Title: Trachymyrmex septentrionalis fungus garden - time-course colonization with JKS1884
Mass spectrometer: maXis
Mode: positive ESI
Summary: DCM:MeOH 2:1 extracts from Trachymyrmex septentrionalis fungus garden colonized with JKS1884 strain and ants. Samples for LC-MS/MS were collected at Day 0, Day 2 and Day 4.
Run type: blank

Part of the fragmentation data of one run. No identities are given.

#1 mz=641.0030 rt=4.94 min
175.0301   6
291.9373   7
301.0018   10
341.1559   6
349.2420   6
373.9659   8
442.9273   7
504.8190   7
602.0216   100
603.0313   11
604.0465   7
639.3198   7

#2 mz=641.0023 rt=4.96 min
125.0629   7
132.9893   8
135.0215   9
137.1035   8
228.9261   6
453.9867   8
517.9977   7
519.9235   7
540.0083   12
551.1724   6
602.0215   100
603.0193   15
640.9993   10

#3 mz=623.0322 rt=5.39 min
269.9344   5
289.9421   8
290.9270   5
291.9384   5
329.9575   5
331.9542   14
351.9594   10
353.9529   5
373.9668   5
393.9707   24
395.9665   5
413.9760   15
415.9708   15
455.9872   20
457.9824   7
475.9926   24
477.9885   43
478.9890   5
540.0068   100
541.0090   13
558.0150   35
623.0324   97

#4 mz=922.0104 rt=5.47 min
281.1405   6
297.2238   6
333.9365   5
372.9785   5
384.1116   6
501.3364   5
573.0787   5
622.0159   8
644.0118   10
658.3987   6
739.9988   6
878.0244   5
922.0112   100

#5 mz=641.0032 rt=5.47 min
154.0143   9
212.0640   13
221.9956   11
248.8493   9
327.1750   11
342.0626   9
369.0817   11
386.9991   12
541.9758   9
565.0353   9
583.0169   9
602.0289   100
614.9628   10
631.0098   9
640.9969   17

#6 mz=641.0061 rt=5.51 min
123.0432   25
172.9989   16
274.9357   20
306.8727   20
325.2955   17
338.9934   21
353.8473   17
469.0605   19
477.9789   23
518.0021   19
582.0181   30
582.0600   16
602.0152   100
603.0203   43

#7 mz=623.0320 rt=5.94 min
125.9960   5
269.9385   6
287.9482   5
289.9451   9
331.9548   15
333.9486   5
351.9593   9
353.9551   5
393.9707   22
395.9691   5
411.9785   4
413.9765   15
415.9718   13
455.9848   20
457.9852   7
475.9923   26
477.9891   42
478.9871   4
540.0056   100
541.0089   12
558.0174   33
623.0323   91

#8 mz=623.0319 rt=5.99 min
269.9371   5
287.9475   4
289.9434   9
290.9263   5
291.9383   4
329.9581   4
331.9524   14
351.9594   12
353.9542   4
393.9698   24
413.9765   16
415.9706   16
455.9865   23
457.9840   9
475.9933   22
477.9883   38
478.9892   5
540.0053   100
541.0097   13
558.0162   36
559.0198   5
623.0335   98

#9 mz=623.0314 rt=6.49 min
287.9494   5
289.9440   7
290.9273   5
329.9567   5
331.9538   12
333.9493   4
351.9593   7
353.9557   5
373.9627   5
393.9713   21
395.9652   5
413.9759   15
415.9713   17
455.9875   21
457.9820   6
475.9927   24
477.9887   41
478.9899   5
540.0055   100
541.0065   11
558.0157   34
623.0310   93

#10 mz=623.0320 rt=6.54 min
289.9429   6
290.9267   4
331.9554   12
333.9513   4
351.9607   11
352.9452   5
353.9556   4
373.9663   4
391.9739   4
393.9704   22
395.9656   6
413.9751   16
415.9737   15
455.9865   20
457.9827   8
475.9944   22
477.9876   40
478.9843   4
540.0049   100
541.0069   12
558.0156   37
623.0322   87

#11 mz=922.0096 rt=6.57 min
133.1009   6
157.1014   7
186.0533   6
198.8579   7
302.9715   7
315.1968   7
366.1622   5
515.3152   6
644.0074   7
773.0277   6
777.0057   5
781.5616   7
922.0135   100

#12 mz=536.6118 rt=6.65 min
123.0832   3
145.1216   3
182.1933   3
275.1173   3
282.2670   3
284.3289   9
299.0654   3
536.6102   100

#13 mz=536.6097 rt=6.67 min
140.0763   3
168.9561   2
284.3331   4
285.3291   5
288.0134   3
288.1633   2
302.9511   2
353.1849   3
403.3033   3
420.8459   2
444.0901   3
534.5984   4
536.6104   100

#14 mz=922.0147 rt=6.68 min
146.9786   8
201.1119   6
599.4913   10
724.8749   6
910.5419   5
922.0167   100

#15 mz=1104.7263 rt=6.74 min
131.0988   5
265.2588   8
277.0845   6
300.2809   13
326.2682   7
464.9652   5
483.2975   6
513.2301   6
551.5115   5
570.3117   6
646.5941   5
664.6180   11
665.6224   5
681.6466   8
681.6888   5
682.5696   12
682.6313   100
683.6362   53
684.6306   13
807.5589   6
838.9880   5
847.5354   5

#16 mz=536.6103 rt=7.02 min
148.0639   1
160.9829   1
183.0733   1
197.0368   1
213.0701   1
251.0409   1
280.2889   1
283.3042   1
284.3323   4
307.1056   2
359.1548   1
363.1747   2
441.2266   3
497.2340   1
497.2804   2
534.6021   1
534.9687   1
536.6110   100

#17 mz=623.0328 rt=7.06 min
269.9346   5
287.9443   5
289.9446   10
291.9384   5
329.9558   5
331.9544   12
333.9500   4
351.9577   10
352.9433   4
353.9560   4
393.9695   26
413.9734   18
415.9725   14
455.9874   20
457.9823   5
475.9917   22
477.9890   41
478.9901   6
540.0062   100
541.0081   10
558.0172   34
623.0333   94

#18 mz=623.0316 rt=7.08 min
125.9963   5
269.9373   5
289.9440   7
331.9541   13
333.9477   5
351.9605   8
353.9558   8
373.9684   5
393.9707   23
395.9679   6
413.9771   14
415.9721   14
455.9875   20
457.9840   5
475.9930   22
477.9881   36
478.9858   5
540.0060   100
541.0092   13
558.0162   32
559.0199   4
623.0328   90

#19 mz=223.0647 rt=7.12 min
114.9559   40
149.9641   29
165.0665   26
190.9992   74
197.0082   27
207.0303   100
208.1142   25
209.0145   43

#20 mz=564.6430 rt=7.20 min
108.0778   3
147.1014   3
206.1846   2
222.1840   4
257.2723   2
284.3323   3
312.3611   4
329.1274   2
391.2095   2
419.3099   2
561.3928   2
564.6425   100

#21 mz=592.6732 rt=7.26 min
198.0844   6
254.9715   6
282.2834   7
590.6639   5
592.6655   100

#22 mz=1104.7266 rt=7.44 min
282.2702   5
664.6453   5
665.6237   9
680.6646   3
682.6363   100
683.6364   48
684.6531   11
747.4816   3

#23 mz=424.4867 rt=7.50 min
113.0290   6
170.1886   7
249.0947   7
256.3119   5
283.2737   5
296.3364   5
297.3087   5
314.2138   9
422.4596   5
424.4848   100

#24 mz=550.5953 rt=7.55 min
125.1041   9
162.0229   7
179.1402   8
267.2670   28
268.2628   6
296.3278   48
297.3343   10
298.3560   8
302.1060   7
311.2960   9
388.9173   8
437.3024   7
532.5946   6
548.5980   12
550.5876   100

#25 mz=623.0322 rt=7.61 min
287.9478   6
289.9428   8
290.9297   4
311.9462   5
329.9545   4
331.9540   12
333.9510   5
351.9596   10
353.9568   5
393.9715   22
395.9685   4
413.9784   13
415.9710   15
455.9873   17
457.9832   6
475.9943   26
477.9900   42
478.9868   5
540.0074   100
541.0112   13
558.0170   30
623.0332   79

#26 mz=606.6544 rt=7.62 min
109.1147   8
224.8871   6
267.2627   9
296.3350   6
306.1069   6
323.3305   15
549.6365   6
590.6586   7
604.6624   6
606.6570   100

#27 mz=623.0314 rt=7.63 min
269.9373   6
287.9488   5
289.9439   7
290.9285   5
329.9575   5
331.9539   13
333.9490   4
351.9592   10
353.9561   4
373.9659   5
393.9688   27
413.9755   17
415.9718   15
455.9861   21
457.9840   8
475.9933   23
477.9886   40
540.0062   100
541.0095   11
558.0176   32
559.0206   5
623.0334   90

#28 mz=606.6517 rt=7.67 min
109.1083   7
139.0927   5
143.0928   4
220.0033   4
251.1746   4
275.0509   6
283.2513   6
284.3277   7
300.2798   5
352.3100   5
352.3975   4
356.3817   4
506.2293   5
545.2682   4
590.6437   6
603.4378   4
603.4670   5
603.6175   4
606.6525   100

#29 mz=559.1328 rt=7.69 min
223.0651   9
224.0625   6
225.0551   9
226.0445   5
227.0432   8
228.0447   3
283.0313   2
285.0069   6
287.0081   5
288.0093   2
299.0650   7
300.0649   4
301.0616   12
302.0598   4
304.0233   2
305.0142   3
355.0735   5
356.0681   4
357.0671   12
358.0681   7
375.0872   2
559.1302   100

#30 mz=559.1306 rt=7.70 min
223.0654   11
224.0667   4
225.0458   13
226.0430   9
227.0421   8
228.0404   2
285.0111   5
286.0132   5
287.0053   6
299.0610   6
300.0644   6
301.0601   10
302.0602   3
303.0252   3
305.0176   2
355.0677   6
356.0709   3
357.0676   10
358.0666   3
361.0236   2
373.0959   3
559.1311   100

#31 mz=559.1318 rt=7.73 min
109.1046   7
133.1122   7
159.0866   6
191.1824   6
219.1768   6
223.0673   10
224.0588   6
224.0741   7
225.0451   13
227.0354   7
284.0445   5
285.0080   5
299.0486   6
301.0644   9
303.0578   5
305.2490   5
357.0667   8
358.0757   6
374.0203   5
435.3351   5
498.4412   5
559.1289   100

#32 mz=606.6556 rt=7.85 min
119.0941   5
140.0713   5
159.1259   6
267.2700   6
282.3000   7
296.3283   7
300.3456   7
307.1969   5
323.3304   10
352.3997   10
354.1785   5
389.2276   6
604.5322   5
604.6223   6
606.6527   100

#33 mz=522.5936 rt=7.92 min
267.2691   4
268.2953   12
269.2989   4
270.3343   3
284.3263   5
285.3471   4
296.3300   5
463.2923   3
477.7668   3
506.5695   5
507.5577   2
517.2852   3
519.4068   3
520.5771   9
522.5953   100

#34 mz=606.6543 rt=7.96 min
109.1093   4
119.0904   3
237.0477   4
251.1210   4
263.2369   3
267.2710   5
284.0184   4
296.3338   8
298.3220   4
323.3188   5
352.3865   6
354.3736   4
365.2336   3
604.6359   7
604.6961   4
606.6580   100

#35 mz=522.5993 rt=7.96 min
140.0712   2
184.0742   2
209.0798   2
223.1331   3
240.2692   3
252.1233   2
267.2730   3
268.3041   7
269.3100   4
270.3165   5
271.3125   4
284.3305   7
285.3298   4
296.3286   11
311.2971   3
319.2305   3
402.2360   2
406.9422   3
465.3036   2
506.5607   4
520.5861   7
522.5928   100

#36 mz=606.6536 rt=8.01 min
137.0948   3
163.1517   4
229.1977   3
267.2686   3
268.2657   7
284.3318   3
294.3280   4
296.3348   7
300.3234   5
323.3304   6
340.3949   7
428.3499   4
545.2538   3
566.3831   3
582.9817   4
590.6658   11
604.6707   8
606.6532   100

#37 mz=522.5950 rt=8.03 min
163.1098   2
181.0553   3
183.1825   3
207.1360   3
234.1081   3
240.2401   4
255.1379   3
268.2985   9
271.3152   4
296.3291   10
297.3354   5
298.3449   3
348.1458   3
352.3994   4
519.5555   3
520.5782   9
522.5927   100

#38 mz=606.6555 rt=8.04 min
101.0444   3
165.1666   3
184.0784   3
243.1442   3
254.1765   3
267.2248   3
267.2729   10
268.2741   4
296.3283   9
300.3258   4
323.3298   4
326.3955   3
352.3989   6
354.4096   5
408.4147   3
438.2739   3
590.6612   10
603.6298   3
604.6411   4
606.6538   100

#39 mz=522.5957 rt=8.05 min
153.0707   3
183.0662   3
183.1765   4
184.0789   3
193.1281   3
212.2412   6
239.2331   9
267.2610   4
268.2720   7
268.2981   19
269.3098   5
284.3289   9
285.3347   4
293.2372   3
296.3180   6
340.4025   4
506.5652   7
506.6030   4
520.5641   5
522.5916   100

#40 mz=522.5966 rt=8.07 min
97.1065   3
148.9905   3
179.1109   4
185.1322   4
228.2811   4
229.1535   3
239.2326   3
240.2691   4
267.2715   6
270.3135   9
271.3186   3
284.3211   3
285.2098   3
296.3265   4
326.3758   3
506.5248   5
506.5569   5
520.5759   13
522.5953   100

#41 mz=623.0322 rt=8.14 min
269.9360   4
289.9448   5
309.9544   4
311.9485   4
331.9539   12
351.9583   9
353.9561   4
393.9703   18
395.9660   4
413.9752   11
415.9709   13
455.9863   20
457.9802   8
475.9929   22
477.9893   39
478.9866   6
540.0046   100
541.0086   13
558.0166   34
559.0182   4
623.0305   93

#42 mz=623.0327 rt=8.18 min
287.9480   5
289.9427   7
290.9266   5
331.9528   13
333.9491   4
351.9597   7
353.9542   4
373.9659   6
393.9713   20
395.9644   4
413.9772   15
415.9702   16
455.9862   20
457.9842   6
475.9955   23
477.9887   39
478.9888   4
540.0049   100
541.0072   12
558.0168   33
559.0162   4
623.0330   97

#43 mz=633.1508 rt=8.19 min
223.0651   16
224.0644   6
225.0554   8
226.0475   3
227.0421   6
285.0091   10
286.0148   4
287.0082   9
299.0612   11
300.0619   7
301.0597   12
302.0587   3
303.0198   3
305.0165   3
355.0695   12
356.0705   9
357.0656   19
358.0688   9
360.0299   3
361.0280   8
373.0946   3
633.1498   100

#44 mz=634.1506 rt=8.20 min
167.0570   5
223.0648   10
225.0593   12
226.0418   3
227.0396   4
285.0119   4
287.0114   4
299.0640   6
300.0662   4
301.0600   11
302.0601   3
303.0557   4
305.0161   3
355.0704   4
356.0711   8
357.0699   10
358.0674   13
359.0265   3
359.0553   4
361.0246   8
362.0224   3
634.1510   100

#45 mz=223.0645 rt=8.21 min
96.9467   58
114.9438   25
132.9631   53
148.0777   24
155.9909   38
162.1237   34
165.0567   29
178.9561   24
190.9998   48
196.9166   23
207.0337   100
207.1037   25
208.0350   31
209.0075   87
214.9340   28

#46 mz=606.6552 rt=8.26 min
98.1096   2
163.1166   3
184.0752   2
201.1658   3
232.1452   3
240.9776   2
248.0878   2
267.2687   7
281.1338   2
294.3060   2
295.1134   3
296.3380   11
298.3485   3
321.0094   3
323.3289   8
324.3401   4
326.3713   3
352.3857   8
371.0974   3
510.4778   2
604.6824   4
606.6549   100

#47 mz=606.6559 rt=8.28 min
124.0959   3
132.9868   2
148.1269   3
165.1675   2
168.0972   2
215.1045   2
240.2348   2
256.2964   2
267.2768   4
284.3238   3
296.3265   8
323.2834   3
323.3310   5
324.3488   2
324.3716   3
326.3672   5
338.3767   3
352.3874   6
364.9738   2
590.6690   3
604.6271   3
606.6536   100

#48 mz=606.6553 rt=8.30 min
109.1026   3
125.1391   3
137.1394   3
146.9380   2
170.1958   3
178.1422   4
212.0848   3
223.1273   3
267.2648   10
268.2737   3
296.3315   8
323.3308   14
352.4037   3
353.4015   6
494.3263   2
521.3851   3
569.5606   2
588.6458   3
590.6590   7
604.6503   5
606.6516   100

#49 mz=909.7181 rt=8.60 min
163.1565   6
207.1015   9
247.1726   5
263.2383   6
277.2180   6
283.0207   47
305.9824   54
306.9771   10
307.9755   5
335.2315   5
351.2510   5
490.1289   6
501.3404   7
502.3525   8
525.3542   10
576.5110   5
598.4916   7
629.4362   7
781.5966   100
782.6049   41
783.5916   22
821.6291   5

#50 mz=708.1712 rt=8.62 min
167.0568   3
223.0639   5
224.0644   3
225.0452   5
285.0099   2
286.0059   2
287.0072   3
299.0607   5
300.0620   5
301.0605   5
302.0601   3
355.0685   6
356.0692   6
357.0665   9
358.0674   6
359.0270   4
359.0621   3
360.0289   3
361.0241   6
362.0233   4
373.0959   2
708.1693   100

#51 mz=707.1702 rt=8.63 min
167.0569   6
184.0746   4
223.0636   11
224.0652   5
225.0470   7
227.0414   4
285.0098   8
286.0096   5
287.0076   4
299.0612   12
300.0632   8
301.0584   8
355.0685   14
356.0715   12
357.0681   19
358.0656   5
359.0298   9
360.0280   7
361.0253   12
373.0961   3
431.0862   4
707.1708   100

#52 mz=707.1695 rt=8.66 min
167.0582   9
184.0738   24
223.0649   12
224.0666   6
225.0465   8
227.0421   6
285.0107   7
286.0057   6
287.0069   14
299.0604   18
300.0627   6
301.0647   12
355.0660   22
356.0687   11
357.0656   21
359.0339   12
360.0228   7
361.0281   14
362.0157   5
373.0908   11
431.0869   6
707.1729   100

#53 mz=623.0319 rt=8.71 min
269.9371   4
287.9470   5
289.9441   9
290.9265   4
331.9529   13
351.9585   9
353.9547   5
373.9646   5
393.9705   24
395.9640   4
413.9780   12
415.9724   13
455.9851   20
457.9827   7
475.9938   24
477.9890   41
540.0054   100
541.0089   12
558.0185   35
559.0179   5
620.7027   5
623.0332   94

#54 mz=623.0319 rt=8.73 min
269.9364   4
289.9438   5
291.9381   5
329.9586   4
331.9517   10
351.9600   7
353.9552   4
393.9695   20
395.9688   5
413.9765   13
415.9706   14
455.9846   18
457.9820   7
475.9928   23
477.9879   40
478.9940   5
540.0055   98
541.0079   9
558.0173   29
623.0320   100

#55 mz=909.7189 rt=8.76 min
95.0918   10
109.1039   7
184.0847   7
207.1012   13
239.2395   7
283.0161   42
284.0244   8
288.9921   7
305.9800   53
306.9879   11
501.3557   6
575.5060   7
597.4845   12
629.4608   10
631.4558   7
649.5202   8
669.4924   7
780.5864   8
781.6030   100
782.5955   61
783.6066   20
909.7200   16

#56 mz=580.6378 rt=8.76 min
239.2366   7
267.2617   5
267.2942   4
268.2951   11
279.1091   4
282.2754   6
294.3107   3
296.3324   11
297.3318   6
323.3334   9
324.3560   11
325.3736   7
328.3778   4
352.3852   4
354.3809   4
360.3324   3
411.3593   3
413.2637   4
563.6246   5
577.5988   5
578.6377   81
580.6346   100

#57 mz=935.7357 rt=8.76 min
141.1174   8
164.0110   14
184.0746   11
195.1006   9
249.2187   7
286.9786   9
305.9986   7
335.2224   11
336.2548   7
527.3756   14
528.3714   8
602.5060   11
623.5067   7
629.5256   10
806.6136   13
807.5333   10
807.6086   100
808.6185   41
809.6138   17
818.5649   7
932.6957   7
935.7386   15

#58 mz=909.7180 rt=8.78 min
117.0778   8
175.1512   8
207.1015   8
283.0175   42
305.9827   58
306.9743   8
307.9857   11
501.3541   10
525.3510   23
573.3774   8
575.5209   9
576.5049   9
577.5238   8
597.4023   7
598.4985   8
601.5063   11
669.4848   8
712.5550   8
781.5944   100
782.5953   71
783.5876   22
909.7111   28

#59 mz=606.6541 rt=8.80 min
179.0680   2
199.1187   2
209.0494   2
267.2724   7
270.3175   5
277.9815   2
282.3107   6
284.3274   3
296.3248   8
297.3450   2
309.2804   2
323.3358   5
324.3220   2
338.3578   2
352.3900   7
354.3699   2
478.5213   3
590.6575   4
591.6522   3
604.6330   4
604.6680   5
606.6521   100

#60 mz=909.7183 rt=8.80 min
96.0945   6
207.1019   10
283.0176   36
305.9789   30
306.9740   6
337.2779   10
341.3068   7
501.3495   6
525.3544   13
573.3714   5
597.3892   6
598.4796   6
631.2614   5
781.4561   7
781.5966   100
782.5383   5
782.6002   58
783.6042   26
784.6008   5
891.7175   5
907.5089   12
909.7155   11

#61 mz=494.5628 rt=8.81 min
140.1479   2
198.2216   3
207.2080   3
211.2016   2
239.2363   2
267.1197   2
268.2939   2
296.3273   2
300.2105   3
300.3243   12
326.3857   2
361.7013   3
365.0631   3
397.7795   3
426.7924   3
492.5425   5
494.5646   100

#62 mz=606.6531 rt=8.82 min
149.1340   2
177.1639   2
181.0884   2
182.1157   2
267.2718   5
282.2451   2
294.3106   4
296.3249   5
297.3339   2
300.3311   3
307.1508   2
323.3280   8
324.3228   3
340.3879   2
341.3965   2
352.3902   14
356.3858   3
590.6581   3
591.6737   3
604.6365   2
604.6744   3
606.6537   100

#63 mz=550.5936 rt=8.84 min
223.0666   5
225.0417   7
226.0454   2
267.2706   11
270.3125   3
282.2756   2
282.3138   3
284.3276   2
285.0107   3
296.3305   34
297.3333   5
298.3117   9
298.3416   3
299.0608   4
300.3260   2
303.0238   3
324.3568   2
355.0680   3
534.5964   4
535.5956   2
548.6038   6
550.5902   100
